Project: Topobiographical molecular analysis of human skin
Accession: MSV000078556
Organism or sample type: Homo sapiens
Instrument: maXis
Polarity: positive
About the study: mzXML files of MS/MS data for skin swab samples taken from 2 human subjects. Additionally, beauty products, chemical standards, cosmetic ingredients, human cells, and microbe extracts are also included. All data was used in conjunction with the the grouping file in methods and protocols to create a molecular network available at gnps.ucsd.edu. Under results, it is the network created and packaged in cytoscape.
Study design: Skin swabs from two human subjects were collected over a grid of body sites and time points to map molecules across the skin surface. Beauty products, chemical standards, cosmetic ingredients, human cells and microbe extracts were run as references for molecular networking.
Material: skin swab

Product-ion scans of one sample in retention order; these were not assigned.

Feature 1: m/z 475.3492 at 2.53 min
(102.946 561)
(114.097 561)
(133.050 561)
(166.135 658)
(193.092 585)
(221.115 537)
(237.086 512)
(256.130 512)
(277.144 829)
(278.084 512)
(278.124 781)
(300.148 512)
(302.122 512)
(312.146 512)
(330.143 537)
(344.135 634)
(453.202 658)
(456.244 1000)
(457.317 512)
(459.279 634)
(472.282 781)
(473.274 512)

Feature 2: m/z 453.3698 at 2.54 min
(100.113 479)
(102.056 437)
(114.092 583)
(120.081 896)
(133.080 437)
(134.045 437)
(147.045 458)
(161.014 542)
(177.111 667)
(182.154 833)
(185.106 437)
(209.164 500)
(261.127 479)
(266.149 500)
(280.127 521)
(349.199 458)
(374.707 458)
(426.191 458)
(428.138 458)
(435.336 1000)
(437.112 458)
(451.217 958)

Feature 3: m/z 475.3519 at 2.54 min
(110.075 349)
(111.964 301)
(120.084 361)
(128.021 277)
(188.072 277)
(188.104 289)
(200.068 277)
(204.082 289)
(205.051 313)
(221.140 542)
(280.151 301)
(339.163 325)
(375.693 337)
(385.221 325)
(386.147 277)
(400.888 301)
(412.213 289)
(429.485 301)
(441.951 301)
(455.251 373)
(459.277 1000)
(460.286 650)

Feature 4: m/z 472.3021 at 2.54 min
(129.053 267)
(133.090 214)
(139.091 168)
(155.068 160)
(175.098 176)
(205.083 168)
(211.108 183)
(229.178 198)
(243.119 160)
(261.130 168)
(265.104 198)
(377.136 221)
(382.203 229)
(434.062 168)
(436.235 198)
(451.705 252)
(453.344 580)
(454.342 321)
(455.250 1000)
(456.250 328)
(459.277 496)
(469.343 168)

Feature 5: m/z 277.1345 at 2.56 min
(103.054 132)
(118.064 103)
(120.081 1000)
(149.023 153)
(166.086 958)
(167.090 132)
(181.133 107)
(186.091 157)
(195.067 112)
(201.108 103)
(211.981 107)
(223.137 120)
(230.001 124)
(231.113 760)
(232.114 231)
(234.165 99)
(250.076 107)
(257.057 103)
(257.247 190)
(258.084 107)
(261.108 116)
(271.061 128)

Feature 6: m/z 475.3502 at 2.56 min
(107.047 176)
(115.038 176)
(133.087 353)
(143.120 176)
(145.061 218)
(148.054 260)
(149.060 168)
(177.114 160)
(178.058 168)
(189.085 168)
(197.093 160)
(247.077 193)
(279.138 319)
(314.874 176)
(317.671 202)
(329.154 176)
(392.947 227)
(425.272 202)
(455.357 176)
(459.277 1000)
(460.286 185)
(472.366 185)

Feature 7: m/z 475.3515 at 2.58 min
(108.052 235)
(111.070 265)
(127.091 235)
(133.085 225)
(139.089 235)
(153.099 225)
(173.074 235)
(209.114 353)
(239.150 245)
(253.129 235)
(259.079 235)
(264.121 235)
(271.130 245)
(277.117 235)
(297.142 333)
(299.100 265)
(425.222 235)
(439.922 255)
(452.474 235)
(459.276 1000)
(460.280 568)
(473.189 284)

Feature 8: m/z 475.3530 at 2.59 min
(109.105 144)
(110.068 139)
(111.055 161)
(133.085 294)
(173.058 172)
(177.110 267)
(181.084 161)
(198.136 144)
(232.028 167)
(265.163 344)
(277.150 139)
(279.137 361)
(297.144 272)
(299.102 311)
(331.691 144)
(347.221 139)
(371.221 139)
(416.255 194)
(455.249 183)
(459.276 1000)
(460.286 400)
(473.317 161)

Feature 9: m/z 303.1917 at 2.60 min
(97.100 634)
(143.120 800)
(155.065 700)
(157.031 634)
(169.038 700)
(170.110 700)
(178.098 733)
(189.128 634)
(209.056 767)
(215.131 634)
(219.024 800)
(219.144 867)
(226.011 667)
(234.966 767)
(247.030 767)
(251.129 700)
(256.187 667)
(259.111 834)
(284.148 667)
(285.281 1000)
(286.182 767)
(286.280 667)

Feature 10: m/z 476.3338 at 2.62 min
(93.045 190)
(120.084 152)
(133.086 367)
(134.093 152)
(165.015 133)
(177.115 222)
(213.124 139)
(219.124 190)
(221.139 190)
(223.082 139)
(225.090 139)
(226.098 139)
(228.126 133)
(252.108 177)
(267.118 171)
(269.140 139)
(378.110 177)
(441.262 158)
(457.202 165)
(457.245 146)
(459.279 1000)
(460.284 652)

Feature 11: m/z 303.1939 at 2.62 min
(107.087 581)
(123.080 488)
(127.071 512)
(143.115 442)
(160.077 535)
(171.115 372)
(181.133 558)
(189.123 465)
(213.092 512)
(247.023 442)
(248.118 465)
(257.192 1000)
(272.086 488)
(283.190 419)
(285.135 488)
(285.282 395)
(286.280 325)

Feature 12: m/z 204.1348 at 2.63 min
(94.969 57)
(95.083 57)
(108.057 54)
(132.102 116)
(133.973 54)
(143.104 118)
(143.994 51)
(146.065 85)
(154.124 67)
(158.118 1000)
(159.122 139)
(160.959 51)
(163.054 64)
(167.103 62)
(169.127 77)
(176.084 54)
(184.137 57)
(185.116 90)
(186.113 129)
(187.095 103)
(202.048 105)
(202.124 57)

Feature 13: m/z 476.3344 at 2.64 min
(123.080 149)
(133.085 604)
(133.104 143)
(143.101 143)
(157.108 149)
(177.112 461)
(178.116 214)
(211.076 234)
(221.136 266)
(241.111 286)
(248.081 156)
(267.161 169)
(275.108 149)
(279.139 292)
(303.057 149)
(321.074 156)
(371.244 156)
(415.255 409)
(457.306 182)
(459.278 1000)
(460.284 370)
(461.286 208)

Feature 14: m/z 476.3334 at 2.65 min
(133.087 289)
(143.087 69)
(155.111 69)
(177.111 357)
(180.083 66)
(211.077 82)
(221.139 165)
(230.124 71)
(246.090 66)
(279.137 162)
(297.144 126)
(345.154 71)
(353.221 82)
(354.217 82)
(371.230 71)
(376.079 71)
(415.259 184)
(456.197 77)
(458.253 85)
(459.278 1000)
(460.283 269)
(461.285 80)

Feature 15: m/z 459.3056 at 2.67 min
(124.900 105)
(133.086 1000)
(137.056 102)
(177.113 430)
(178.115 148)
(181.047 105)
(193.941 98)
(221.136 270)
(223.094 90)
(238.042 105)
(250.092 94)
(261.076 113)
(283.148 98)
(283.174 141)
(309.196 273)
(327.200 227)
(369.217 109)
(370.674 109)
(371.226 117)
(415.252 152)
(438.231 102)
(441.238 98)

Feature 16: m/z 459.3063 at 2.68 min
(105.038 90)
(131.069 75)
(132.940 97)
(133.087 1000)
(134.092 209)
(177.112 673)
(178.116 93)
(181.047 109)
(219.118 72)
(221.141 436)
(251.121 78)
(265.162 308)
(301.055 75)
(303.208 78)
(309.186 109)
(327.204 237)
(335.118 81)
(365.851 81)
(371.232 199)
(391.722 72)
(393.483 78)
(415.259 159)

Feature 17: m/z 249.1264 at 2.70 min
(95.046 241)
(115.054 509)
(117.088 388)
(127.049 224)
(129.069 336)
(130.074 345)
(131.087 233)
(141.066 310)
(143.046 207)
(145.061 345)
(149.097 233)
(157.062 457)
(159.081 655)
(161.059 293)
(171.082 241)
(175.081 215)
(177.094 396)
(187.076 1000)
(189.089 534)
(203.076 293)
(204.076 327)
(231.100 345)

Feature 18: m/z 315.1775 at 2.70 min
(103.052 42)
(105.034 145)
(107.051 40)
(115.053 95)
(116.059 40)
(117.070 72)
(129.068 56)
(131.049 59)
(133.063 65)
(149.059 182)
(161.093 49)
(199.077 92)
(211.074 383)
(212.080 66)
(225.091 139)
(237.092 124)
(241.087 89)
(253.120 70)
(279.138 1000)
(280.140 241)
(281.141 46)
(297.149 119)

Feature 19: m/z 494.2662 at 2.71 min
(132.057 125)
(142.075 89)
(145.050 86)
(181.045 131)
(199.079 220)
(211.075 447)
(225.089 144)
(237.092 121)
(238.094 137)
(277.124 112)
(279.139 646)
(280.144 233)
(281.144 211)
(295.130 192)
(297.149 1000)
(298.150 128)
(313.146 121)
(315.158 265)
(316.172 141)
(347.103 115)
(474.261 96)
(485.215 86)

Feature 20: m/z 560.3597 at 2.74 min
(137.056 45)
(173.074 42)
(181.051 82)
(243.116 59)
(251.055 44)
(253.091 44)
(259.050 58)
(265.185 63)
(275.049 45)
(285.139 56)
(305.153 44)
(321.181 49)
(365.133 45)
(367.202 45)
(437.232 51)
(441.224 44)
(499.274 73)
(543.301 1000)
(544.308 206)
(545.313 75)
(547.328 103)
(558.260 45)

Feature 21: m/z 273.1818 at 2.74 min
(117.934 500)
(120.055 477)
(136.108 477)
(143.122 455)
(149.113 432)
(155.106 477)
(167.108 477)
(198.094 523)
(198.155 545)
(213.118 545)
(219.135 432)
(221.118 591)
(229.118 432)
(230.983 318)
(253.110 455)
(257.251 296)
(258.973 432)
(271.084 1000)
(271.150 796)
(271.270 432)

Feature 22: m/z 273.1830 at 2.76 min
(109.028 338)
(116.072 261)
(119.083 354)
(123.120 338)
(143.105 539)
(181.047 292)
(197.025 523)
(198.110 385)
(210.165 369)
(212.080 292)
(216.094 323)
(221.059 308)
(224.269 354)
(225.142 308)
(237.113 292)
(245.062 323)
(246.130 323)
(251.096 338)
(252.045 308)
(271.070 292)
(271.128 1000)
(271.264 292)

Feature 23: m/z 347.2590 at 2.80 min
(101.076 35)
(125.056 44)
(146.067 40)
(151.042 37)
(153.063 42)
(154.075 37)
(155.007 37)
(166.086 39)
(173.076 37)
(174.839 37)
(182.110 40)
(185.115 1000)
(186.119 148)
(220.087 37)
(257.146 39)
(258.094 39)
(296.139 39)
(303.128 44)
(304.181 39)
(311.190 39)
(317.167 42)
(345.185 55)

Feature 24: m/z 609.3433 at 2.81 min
(267.156 279)
(281.062 221)
(281.099 212)
(295.154 231)
(303.048 212)
(303.084 1000)
(304.088 317)
(311.180 240)
(327.207 240)
(345.096 394)
(365.138 308)
(465.143 433)
(500.265 212)
(517.744 212)
(540.721 260)
(588.341 212)
(589.338 212)
(591.354 769)
(591.404 231)
(592.353 231)
(606.338 375)
(607.054 240)

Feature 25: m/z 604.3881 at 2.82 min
(99.046 138)
(110.070 79)
(113.061 79)
(120.080 90)
(167.075 112)
(180.088 82)
(186.135 86)
(187.083 97)
(191.064 86)
(194.098 82)
(213.019 86)
(239.147 127)
(306.168 109)
(331.076 86)
(349.182 142)
(393.209 105)
(407.190 90)
(587.326 1000)
(587.473 86)
(587.979 82)
(588.330 255)
(592.829 86)

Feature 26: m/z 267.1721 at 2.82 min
(108.021 253)
(109.055 253)
(109.105 265)
(110.035 253)
(116.074 253)
(117.091 265)
(129.071 265)
(131.089 253)
(152.134 265)
(168.119 277)
(173.054 265)
(176.084 265)
(199.083 349)
(203.148 265)
(205.084 373)
(210.150 301)
(219.103 506)
(230.136 265)
(247.092 289)
(247.130 385)
(249.111 1000)
(265.140 385)

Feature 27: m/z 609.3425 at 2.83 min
(117.059 158)
(130.067 165)
(133.088 266)
(267.158 842)
(268.071 165)
(269.192 165)
(303.085 1000)
(304.093 234)
(365.133 190)
(366.155 184)
(431.127 272)
(449.149 165)
(465.131 316)
(502.224 171)
(547.539 158)
(565.284 152)
(589.334 171)
(591.360 418)
(592.337 190)
(592.369 266)
(600.337 158)
(602.292 203)

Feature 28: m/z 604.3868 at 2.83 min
(133.086 151)
(181.048 98)
(198.077 91)
(199.094 87)
(279.166 87)
(283.180 91)
(305.166 128)
(353.070 91)
(362.198 98)
(392.112 94)
(393.204 91)
(411.232 87)
(415.262 91)
(437.232 109)
(521.247 98)
(543.302 91)
(563.282 91)
(566.069 94)
(587.327 1000)
(588.334 374)
(589.332 106)
(591.354 174)

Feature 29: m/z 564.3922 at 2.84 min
(113.027 82)
(133.084 123)
(151.045 92)
(167.071 92)
(177.112 127)
(211.134 79)
(221.138 178)
(250.158 89)
(267.155 86)
(353.217 123)
(365.142 82)
(403.192 96)
(415.221 86)
(441.261 120)
(460.288 82)
(477.014 89)
(480.503 96)
(503.306 123)
(519.009 116)
(547.334 1000)
(548.336 223)
(549.337 103)

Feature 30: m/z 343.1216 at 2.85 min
(97.028 35)
(105.035 70)
(133.083 37)
(145.050 37)
(155.070 28)
(163.076 486)
(164.079 62)
(173.080 27)
(181.050 1000)
(181.101 26)
(182.054 144)
(184.074 27)
(185.115 70)
(189.060 26)
(199.062 110)
(251.134 26)
(252.083 33)
(278.134 45)
(291.127 27)
(325.093 114)
(326.093 57)
(340.176 26)

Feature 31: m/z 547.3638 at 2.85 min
(131.071 179)
(133.085 1000)
(148.052 101)
(164.051 93)
(175.099 125)
(177.111 521)
(178.113 179)
(195.119 97)
(221.142 156)
(223.154 156)
(239.150 93)
(265.165 125)
(267.154 93)
(285.132 272)
(286.132 93)
(309.190 144)
(353.216 109)
(354.225 125)
(459.272 113)
(544.394 113)
(545.189 97)
(545.293 152)

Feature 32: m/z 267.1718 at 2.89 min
(106.051 228)
(107.084 237)
(129.056 228)
(135.043 202)
(139.077 263)
(141.070 202)
(143.113 298)
(175.137 246)
(190.098 210)
(198.136 202)
(200.054 210)
(203.145 202)
(219.102 263)
(229.133 210)
(245.756 210)
(249.112 1000)
(249.145 509)
(250.118 632)
(250.156 246)
(251.170 289)
(252.184 359)
(265.140 596)

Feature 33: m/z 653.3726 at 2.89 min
(120.081 473)
(149.111 364)
(151.040 509)
(169.138 418)
(200.038 400)
(222.145 418)
(268.136 418)
(309.167 382)
(337.105 1000)
(338.117 436)
(339.108 400)
(341.150 473)
(378.678 400)
(399.131 418)
(462.198 382)
(494.859 418)
(541.161 436)
(557.333 382)
(601.955 418)
(616.787 382)
(635.383 491)
(637.383 400)

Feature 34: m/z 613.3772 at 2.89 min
(114.088 253)
(120.086 242)
(150.127 242)
(153.016 369)
(167.072 411)
(171.076 284)
(181.048 253)
(267.160 253)
(303.085 1000)
(304.089 274)
(305.083 305)
(315.156 263)
(345.101 337)
(351.148 358)
(353.200 326)
(374.077 263)
(376.021 274)
(431.148 253)
(478.257 253)
(505.222 253)
(610.305 347)
(610.846 263)

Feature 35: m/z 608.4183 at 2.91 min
(100.077 117)
(105.044 128)
(116.059 117)
(123.045 122)
(124.035 107)
(129.056 107)
(185.117 112)
(227.060 117)
(228.141 133)
(247.117 112)
(267.159 235)
(285.133 128)
(303.087 352)
(309.186 122)
(419.153 168)
(492.353 189)
(503.301 148)
(565.630 148)
(591.358 1000)
(593.370 133)
(605.196 122)
(606.385 112)

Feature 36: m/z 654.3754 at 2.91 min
(127.996 329)
(164.083 315)
(181.049 534)
(181.111 301)
(198.105 315)
(201.088 301)
(216.112 329)
(224.093 329)
(240.098 329)
(337.101 712)
(361.106 301)
(397.270 343)
(446.687 301)
(575.970 384)
(583.548 411)
(591.378 411)
(633.323 329)
(635.383 644)
(636.380 439)
(650.819 301)
(652.223 343)
(652.410 1000)

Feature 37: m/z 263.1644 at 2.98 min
(107.085 86)
(125.097 370)
(126.100 76)
(140.059 59)
(171.102 351)
(172.106 65)
(173.062 80)
(182.105 61)
(189.113 548)
(190.062 71)
(192.010 59)
(205.087 71)
(207.092 53)
(209.155 229)
(217.056 53)
(221.156 55)
(227.127 1000)
(228.130 277)
(235.064 63)
(245.137 576)
(246.137 61)
(249.068 55)

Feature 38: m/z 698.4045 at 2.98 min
(133.089 418)
(161.060 400)
(219.123 418)
(236.098 436)
(237.141 436)
(252.152 473)
(267.159 782)
(294.168 418)
(325.084 436)
(352.147 400)
(367.191 418)
(397.163 436)
(437.224 436)
(439.204 418)
(468.279 509)
(563.192 454)
(570.814 491)
(642.306 436)
(650.946 418)
(654.176 418)
(679.420 491)
(696.438 1000)

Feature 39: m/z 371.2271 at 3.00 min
(107.085 134)
(109.103 304)
(119.086 145)
(121.102 148)
(122.071 141)
(133.100 657)
(134.104 124)
(135.081 113)
(135.118 177)
(137.095 590)
(155.097 106)
(163.145 117)
(175.149 117)
(177.111 124)
(185.117 237)
(191.142 1000)
(192.145 148)
(193.157 198)
(209.156 498)
(211.169 283)
(317.171 131)
(369.217 124)

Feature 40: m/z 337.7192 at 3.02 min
(133.083 482)
(137.068 446)
(177.113 607)
(199.123 411)
(201.155 446)
(209.105 428)
(210.116 428)
(213.091 428)
(232.128 482)
(233.132 446)
(254.138 428)
(265.159 428)
(267.235 428)
(301.202 446)
(318.698 786)
(321.172 536)
(326.120 464)
(329.184 1000)
(329.689 768)
(330.208 500)
(335.134 750)
(336.187 786)

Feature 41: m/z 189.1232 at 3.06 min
(93.070 56)
(97.099 217)
(101.094 53)
(107.084 50)
(108.088 65)
(125.096 1000)
(125.969 65)
(126.095 47)
(133.066 76)
(135.078 114)
(141.096 56)
(143.110 120)
(153.093 220)
(157.068 65)
(171.098 399)
(173.993 56)

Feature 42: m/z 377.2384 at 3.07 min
(97.102 65)
(107.058 67)
(107.084 82)
(125.098 166)
(150.065 141)
(171.102 1000)
(172.103 122)
(176.126 58)
(177.115 101)
(179.074 77)
(189.113 902)
(190.113 108)
(193.155 82)
(203.140 58)
(212.175 60)
(248.138 420)
(254.814 72)
(271.054 58)
(317.135 65)
(335.074 60)
(358.134 60)
(375.192 130)

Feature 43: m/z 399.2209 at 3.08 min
(124.079 34)
(125.060 34)
(133.086 34)
(167.069 33)
(191.075 41)
(203.111 37)
(208.083 37)
(211.093 1000)
(211.148 36)
(212.096 158)
(221.138 58)
(230.109 38)
(233.141 37)
(245.146 33)
(246.071 36)
(335.211 34)
(383.163 120)
(383.257 37)
(384.169 38)
(397.178 45)
(397.217 45)
(397.697 37)

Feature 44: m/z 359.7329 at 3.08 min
(102.070 125)
(105.034 240)
(137.061 139)
(144.077 136)
(163.075 1000)
(164.077 265)
(166.084 108)
(177.110 143)
(188.103 209)
(210.115 178)
(221.138 150)
(232.131 174)
(265.164 143)
(294.185 139)
(340.213 261)
(340.712 129)
(343.150 94)
(348.723 181)
(350.221 98)
(351.199 819)
(351.704 202)
(358.142 98)

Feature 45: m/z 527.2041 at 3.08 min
(108.019 70)
(138.028 70)
(141.048 67)
(181.050 1000)
(185.081 252)
(189.044 76)
(199.054 91)
(205.122 65)
(259.142 65)
(275.112 76)
(301.108 67)
(302.090 73)
(325.092 97)
(337.104 325)
(338.105 106)
(343.101 197)
(344.104 103)
(365.143 164)
(490.270 91)
(506.277 70)
(512.307 67)
(525.258 100)

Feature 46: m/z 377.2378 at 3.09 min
(97.098 95)
(119.047 103)
(125.096 337)
(133.086 107)
(155.096 95)
(170.141 107)
(171.100 937)
(172.103 234)
(189.112 1000)
(199.125 103)
(205.122 151)
(212.062 99)
(219.124 111)
(226.118 95)
(248.136 393)
(265.175 198)
(305.177 115)
(316.273 95)
(343.243 99)
(362.226 119)
(375.168 119)
(375.205 151)

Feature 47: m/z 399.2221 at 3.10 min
(110.075 93)
(133.085 154)
(194.087 101)
(197.110 166)
(211.093 1000)
(212.098 121)
(215.064 93)
(217.080 93)
(219.124 211)
(221.129 93)
(239.155 97)
(241.135 146)
(263.150 142)
(264.153 166)
(278.708 113)
(305.157 97)
(326.138 93)
(341.731 101)
(349.185 138)
(360.943 121)
(397.188 146)
(397.214 154)

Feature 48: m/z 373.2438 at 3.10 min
(105.071 94)
(109.101 372)
(114.093 58)
(119.084 130)
(121.103 62)
(125.093 91)
(133.091 94)
(135.116 393)
(137.095 96)
(138.102 55)
(143.968 65)
(145.048 108)
(146.099 58)
(175.149 141)
(177.112 60)
(179.070 55)
(185.113 168)
(193.159 372)
(194.160 65)
(211.168 1000)
(212.172 300)
(362.671 55)

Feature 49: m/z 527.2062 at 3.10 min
(97.030 90)
(133.066 106)
(138.034 94)
(140.047 86)
(153.056 129)
(181.049 1000)
(185.080 177)
(199.060 118)
(210.164 114)
(294.168 90)
(317.111 114)
(343.100 141)
(365.136 118)
(366.130 114)
(382.704 90)
(397.119 114)
(443.662 98)
(462.287 94)
(518.323 94)
(525.199 94)
(525.251 169)
(525.370 106)

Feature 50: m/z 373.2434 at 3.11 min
(93.072 34)
(95.085 71)
(97.030 61)
(99.046 40)
(102.064 35)
(109.102 131)
(119.085 113)
(133.085 90)
(135.117 237)
(136.122 35)
(144.073 37)
(167.092 35)
(175.148 125)
(176.149 42)
(177.112 49)
(191.075 35)
(193.159 228)
(194.162 60)
(211.169 1000)
(212.172 228)
(213.181 35)
(214.179 44)

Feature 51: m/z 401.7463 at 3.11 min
(133.086 308)
(193.086 112)
(217.111 133)
(241.133 112)
(251.080 146)
(282.127 117)
(296.158 154)
(349.189 154)
(362.436 137)
(382.221 529)
(382.720 479)
(383.149 121)
(384.737 175)
(390.732 438)
(391.230 158)
(392.750 112)
(393.211 1000)
(393.714 413)
(394.218 154)
(395.729 162)
(399.253 250)
(400.208 238)

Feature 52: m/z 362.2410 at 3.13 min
(105.032 379)
(111.072 85)
(133.084 399)
(155.099 477)
(163.077 1000)
(164.076 222)
(177.112 454)
(199.126 206)
(221.138 203)
(222.135 88)
(238.042 95)
(238.137 88)
(265.162 163)
(274.163 88)
(309.204 114)
(326.231 147)
(340.213 170)
(343.155 160)
(344.157 105)
(345.154 108)
(354.258 114)
(360.236 101)

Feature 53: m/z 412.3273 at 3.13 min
(100.112 438)
(111.042 456)
(128.070 464)
(175.112 295)
(182.154 678)
(192.137 223)
(199.125 250)
(199.182 277)
(209.161 232)
(210.150 1000)
(210.177 250)
(244.205 322)
(273.695 411)
(309.221 322)
(340.264 250)
(345.147 277)
(370.226 241)
(403.786 544)
(404.228 339)
(404.290 339)
(409.227 402)
(410.289 259)

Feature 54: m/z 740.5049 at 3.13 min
(129.100 690)
(133.086 1000)
(138.066 414)
(141.136 414)
(175.099 552)
(195.102 397)
(221.141 707)
(309.188 397)
(335.096 414)
(463.207 414)
(483.300 483)
(550.726 431)
(627.747 448)
(643.309 448)
(679.411 517)
(680.427 569)
(712.092 466)
(723.438 673)
(724.444 603)
(725.432 534)
(737.477 483)
(738.094 414)

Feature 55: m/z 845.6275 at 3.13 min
(111.053 750)
(121.099 929)
(167.069 750)
(186.100 786)
(189.096 750)
(195.116 786)
(217.068 821)
(244.138 786)
(263.084 786)
(283.086 750)
(326.149 786)
(331.116 821)
(371.129 786)
(384.238 786)
(391.089 893)
(422.219 857)
(435.268 821)
(471.096 821)
(485.103 786)
(584.297 821)
(728.258 1000)
(828.360 893)

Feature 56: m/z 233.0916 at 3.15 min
(117.069 889)
(133.969 778)
(149.099 926)
(157.085 778)
(173.097 889)
(181.917 963)
(192.965 778)
(197.118 704)
(198.091 815)
(203.110 1000)
(215.137 889)
(224.141 741)
(228.189 741)
(231.091 889)
(231.126 926)

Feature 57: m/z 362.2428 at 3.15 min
(105.032 288)
(107.089 174)
(146.096 174)
(163.077 1000)
(164.079 235)
(168.104 311)
(171.102 182)
(172.094 182)
(173.082 189)
(177.112 265)
(199.126 341)
(209.171 205)
(215.180 235)
(217.109 182)
(221.138 477)
(243.151 402)
(251.127 182)
(308.213 235)
(326.231 394)
(345.159 265)
(354.734 189)
(360.186 182)

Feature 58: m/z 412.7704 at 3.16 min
(111.040 120)
(133.086 562)
(177.112 128)
(186.084 99)
(211.160 106)
(219.122 182)
(221.136 226)
(233.071 128)
(241.133 172)
(252.129 146)
(263.149 135)
(274.137 150)
(288.778 113)
(318.159 99)
(390.122 106)
(393.210 135)
(404.231 1000)
(404.734 383)
(405.231 270)
(406.247 215)
(410.745 102)
(411.233 259)

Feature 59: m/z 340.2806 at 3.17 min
(100.073 148)
(105.034 493)
(114.089 535)
(114.110 169)
(121.066 148)
(129.105 176)
(163.076 1000)
(181.049 338)
(199.181 190)
(209.163 162)
(210.067 155)
(239.141 162)
(255.104 183)
(258.250 183)
(261.108 162)
(262.195 197)
(277.226 155)
(277.736 169)
(284.181 155)
(317.058 190)
(334.187 176)
(338.110 394)

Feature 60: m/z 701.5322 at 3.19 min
(121.105 793)
(125.060 965)
(129.070 862)
(203.078 827)
(243.127 1000)
(247.133 897)
(341.184 793)
(371.191 793)
(381.069 793)
(442.716 827)
(501.280 862)
(522.244 827)
(533.548 793)
(583.750 793)
(607.030 827)
(613.631 897)
(623.352 965)
(633.849 827)
(646.369 827)
(664.981 827)
(682.308 827)
(699.585 793)

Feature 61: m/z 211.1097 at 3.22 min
(95.085 23)
(98.985 23)
(105.034 438)
(106.035 66)
(109.067 29)
(111.076 23)
(121.066 26)
(122.079 23)
(123.047 26)
(133.102 25)
(135.081 47)
(147.118 29)
(148.081 26)
(149.060 1000)
(149.096 24)
(150.064 147)
(164.109 27)
(168.109 23)
(177.052 36)
(193.065 24)
(195.098 23)
(211.109 24)

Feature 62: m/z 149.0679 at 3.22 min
(105.034 1000)
(106.036 307)

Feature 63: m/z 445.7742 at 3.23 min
(133.085 64)
(206.115 62)
(232.125 72)
(233.078 1000)
(234.081 317)
(235.085 124)
(249.040 62)
(285.165 69)
(305.161 64)
(340.187 64)
(348.683 64)
(416.206 67)
(426.242 88)
(434.757 124)
(435.763 62)
(436.767 64)
(437.239 305)
(438.246 88)
(442.778 76)
(443.276 86)
(443.779 64)
(444.273 103)
